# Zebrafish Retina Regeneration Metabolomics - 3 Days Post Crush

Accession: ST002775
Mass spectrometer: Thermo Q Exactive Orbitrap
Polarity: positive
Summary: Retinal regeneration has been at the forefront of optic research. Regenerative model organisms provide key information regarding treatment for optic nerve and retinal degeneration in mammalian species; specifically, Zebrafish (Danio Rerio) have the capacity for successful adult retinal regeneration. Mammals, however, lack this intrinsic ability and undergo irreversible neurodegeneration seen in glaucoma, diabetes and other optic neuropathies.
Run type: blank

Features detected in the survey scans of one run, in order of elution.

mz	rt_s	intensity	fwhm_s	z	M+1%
149.096	791	2.6e4	14	-	-
293.196	792	3.3e4	48	-	-
710.206	792	3.1e4	165	-	-
150.076	793	3.5e4	163	-	-
127.075	794	4.7e4	10	-	-
211.133	794	3.6e4	113	-	-
334.303	794	2.7e4	4	-	-
252.188	795	3.5e4	161	-	-
165.127	795	3.1e4	90	-	-
213.139	795	3.0e4	17	-	-
257.222	795	2.7e4	13	-	-
184.133	796	3.1e4	10	-	-
201.123	796	3.0e4	65	-	-
316.248	798	2.7e4	25	-	-
179.162	798	2.4e4	9	-	-
358.201	799	3.6e4	191	-	-
109.065	800	3.1e4	44	-	-
135.104	800	2.6e4	12	-	-
393.291	802	3.0e4	44	-	-
371.162	803	2.7e4	23	-	-
166.086	804	3.4e4	161	-	-
169.159	804	2.9e4	23	-	-
269.247	804	2.8e4	26	-	-
121.040	805	3.4e4	104	-	-
187.133	805	3.1e4	13	-	-
245.138	806	3.1e4	20	-	-
230.175	806	3.1e4	16	-	-
200.201	806	3.1e4	32	-	-
204.138	806	2.8e4	14	-	-
143.070	807	3.3e4	42	-	-
207.123	807	3.2e4	24	-	-
224.149	807	2.8e4	47	-	-
208.169	807	2.3e4	5	-	-
129.110	808	3.0e4	9	-	-
199.133	809	3.6e4	16	-	-
162.058	809	3.4e4	270	-	-
127.075	810	5.0e4	10	-	-
174.084	810	3.7e4	28	-	-
131.082	810	3.3e4	23	-	-
537.165	810	2.8e4	25	-	-
184.133	810	2.8e4	5	-	-
610.184	810	2.5e4	7	-	-
186.149	811	2.9e4	9	-	-
99.044	812	3.4e4	91	-	-
82.945	812	3.0e4	42	-	-
141.164	812	2.9e4	26	-	-
116.053	812	2.4e4	12	-	-
272.258	813	2.8e4	4	-	-
250.201	813	2.2e4	7	-	-
336.326	814	3.4e4	37	-	-
306.272	814	3.2e4	13	-	-
114.111	814	2.7e4	10	-	-
152.071	814	2.6e4	34	-	-
170.154	814	2.1e4	7	-	-
135.104	815	2.4e4	16	-	-
108.074	816	4.3e4	8	-	-
81.045	816	2.4e4	7	-	-
199.133	817	2.9e4	26	-	-
357.147	817	2.8e4	12	-	-
190.159	818	3.5e4	5	-	-
299.061	818	2.5e4	7	-	-
133.927	820	2.4e4	8	-	-
430.389	821	2.4e4	13	-	-
127.075	822	4.6e4	19	-	-
176.959	822	3.5e4	8	-	-
361.365	822	3.2e4	38	-	-
209.078	822	3.0e4	126	-	-
257.222	822	2.7e4	9	-	-
179.143	822	2.6e4	21	-	-
82.066	822	2.4e4	6	-	-
297.239	823	2.9e4	12	-	-
184.133	823	2.8e4	15	-	-
207.123	823	2.4e4	6	-	-
332.279	825	3.1e4	7	-	-
170.154	825	2.5e4	6	-	-
236.172	826	3.7e4	75	-	-
200.201	826	2.6e4	19	-	-
215.127	826	2.5e4	12	-	-
183.174	826	2.4e4	6	-	-
174.083	827	3.5e4	12	-	-
212.149	827	3.4e4	120	-	-
108.074	827	3.0e4	5	-	-
167.070	827	3.0e4	8	-	-
217.159	827	2.8e4	31	-	-
217.103	828	3.7e4	18	-	-
210.980	829	3.4e4	80	-	-
445.120	829	3.3e4	51	-	-
316.248	829	2.8e4	35	-	-
229.143	830	3.2e4	64	-	-
202.144	830	3.1e4	58	-	-
537.164	830	3.0e4	13	-	-
227.089	830	2.5e4	10	-	-
75.056	831	3.4e4	117	-	-
299.061	831	2.8e4	10	-	-
191.128	832	4.0e4	183	-	-
131.082	832	2.9e4	7	-	-
217.112	833	3.3e4	20	-	-
176.959	833	3.0e4	14	-	-
97.102	833	3.0e4	6	-	-
385.350	833	2.9e4	9	-	-
106.065	833	2.8e4	10	-	-
264.253	834	3.2e4	13	-	-
216.159	834	2.9e4	10	-	-
240.144	834	2.5e4	12	-	-
209.078	835	3.3e4	35	-	-
371.315	836	3.4e4	23	-	-
298.082	836	2.7e4	9	-	-
357.147	837	3.0e4	10	-	-
130.966	837	2.9e4	19	-	-
150.091	837	2.6e4	6	-	-
186.149	838	3.4e4	43	-	-
75.045	838	3.2e4	58	-	-
393.291	838	2.8e4	17	-	-
222.185	838	2.8e4	5	-	-
199.133	839	3.4e4	14	-	-
108.074	839	3.2e4	8	-	-
179.143	839	2.4e4	8	-	-
165.925	840	3.1e4	8	-	-
261.073	840	2.8e4	12	-	-
227.164	840	2.8e4	9	-	-
127.075	841	5.5e4	15	-	-
215.125	841	2.8e4	12	-	-
118.065	841	2.5e4	14	-	-
212.100	842	3.4e4	28	-	-
224.149	842	3.0e4	27	-	-
237.138	842	2.9e4	6	-	-
182.154	842	2.6e4	23	-	-
257.222	842	2.6e4	16	-	-
371.162	843	3.3e4	12	-	-
230.175	844	3.4e4	51	-	-
126.091	844	3.1e4	10	-	-
179.162	844	2.7e4	15	-	-
227.089	844	2.7e4	13	-	-
127.075	845	4.0e4	4	-	-
90.064	845	3.4e4	184	-	-
291.253	845	2.9e4	32	-	-
332.279	845	2.7e4	25	-	-
126.055	847	3.3e4	40	-	-
201.123	849	3.2e4	26	-	-
137.060	849	3.0e4	60	-	-
97.040	851	3.5e4	27	-	-
207.123	851	2.9e4	23	-	-
123.103	852	3.3e4	28	-	-
108.074	852	3.3e4	6	-	-
143.070	852	2.9e4	37	-	-
200.237	852	2.7e4	9	-	-
371.315	852	2.6e4	15	-	-
316.284	853	3.4e4	62	-	-
176.959	853	2.5e4	4	-	-
253.216	854	3.6e4	208	-	-
200.201	854	2.8e4	27	-	-
149.132	854	2.8e4	6	-	-
190.159	855	3.4e4	20	-	-
199.133	855	3.3e4	27	-	-
141.164	855	2.8e4	19	-	-
227.164	855	2.8e4	5	-	-
213.149	856	3.4e4	32	-	-
425.287	856	2.8e4	9	-	-
430.389	856	2.5e4	6	-	-
127.074	857	4.2e4	14	-	-
179.143	857	2.5e4	13	-	-
108.045	858	2.8e4	8	-	-
111.056	859	3.2e4	41	-	-
129.110	859	2.7e4	6	-	-
206.121	860	3.2e4	81	-	-
277.237	861	3.1e4	4	-	-
106.065	861	3.1e4	8	-	-
212.100	861	2.9e4	21	-	-
476.306	861	2.8e4	15	-	-
133.076	862	3.6e4	188	-	-
285.298	862	3.1e4	21	-	-
131.082	863	3.1e4	46	-	-
123.044	864	3.4e4	67	-	-
121.089	864	3.2e4	26	-	-
108.074	865	3.8e4	8	-	-
166.086	865	3.5e4	37	-	-
293.196	865	3.1e4	14	-	-
240.144	865	2.9e4	28	-	-
215.126	865	2.8e4	22	-	-
217.113	866	3.9e4	21	-	-
126.055	866	3.7e4	36	-	-
217.159	866	3.0e4	13	-	-
195.110	867	3.6e4	183	-	-
291.253	867	2.6e4	5	-	-
208.169	867	2.4e4	8	-	-
240.131	869	3.5e4	71	-	-
212.149	869	3.0e4	34	-	-
174.084	870	4.0e4	59	-	-
184.133	870	3.0e4	8	-	-
201.123	870	2.7e4	14	-	-
207.123	870	2.5e4	6	-	-
196.154	871	4.0e4	62	-	-
357.147	871	2.7e4	7	-	-
293.196	872	2.8e4	8	-	-
122.060	872	2.7e4	17	-	-
254.183	873	3.5e4	445	-	-
316.248	873	2.4e4	7	-	-
224.149	874	2.6e4	5	-	-
97.102	875	3.1e4	16	-	-
201.112	875	3.1e4	29	-	-
169.159	875	2.9e4	7	-	-
127.075	876	5.5e4	15	-	-
152.071	876	3.0e4	20	-	-
177.127	876	2.8e4	8	-	-
537.164	876	2.7e4	19	-	-
361.365	877	3.3e4	24	-	-
190.159	878	3.6e4	23	-	-
289.256	879	3.0e4	28	-	-
206.139	879	2.6e4	8	-	-
205.159	880	3.2e4	35	-	-
332.279	880	3.2e4	8	-	-
430.389	881	2.9e4	9	-	-
371.315	881	2.8e4	10	-	-
219.114	882	4.3e4	562	-	-
215.126	882	3.0e4	17	-	-
245.138	883	2.8e4	9	-	-
236.979	883	2.6e4	12	-	-
186.149	884	3.1e4	19	-	-
193.122	884	2.6e4	12	-	-
182.154	884	2.6e4	17	-	-
141.164	885	3.4e4	12	-	-
109.065	885	3.4e4	51	-	-
445.120	885	3.2e4	32	-	-
187.133	885	3.1e4	18	-	-
357.147	885	2.8e4	7	-	-
227.089	886	3.6e4	16	-	-
184.133	886	2.6e4	16	-	-
127.074	888	5.4e4	13	-	-
306.272	888	2.7e4	10	-	-
330.263	889	2.6e4	6	-	-
108.074	890	3.4e4	20	-	-
227.164	890	2.9e4	34	-	-
108.084	892	3.6e4	7	-	-
316.284	894	2.7e4	17	-	-
114.111	894	2.5e4	14	-	-
430.389	896	3.0e4	5	-	-
244.227	896	2.7e4	8	-	-
208.169	897	3.1e4	19	-	-
179.143	898	2.8e4	17	-	-
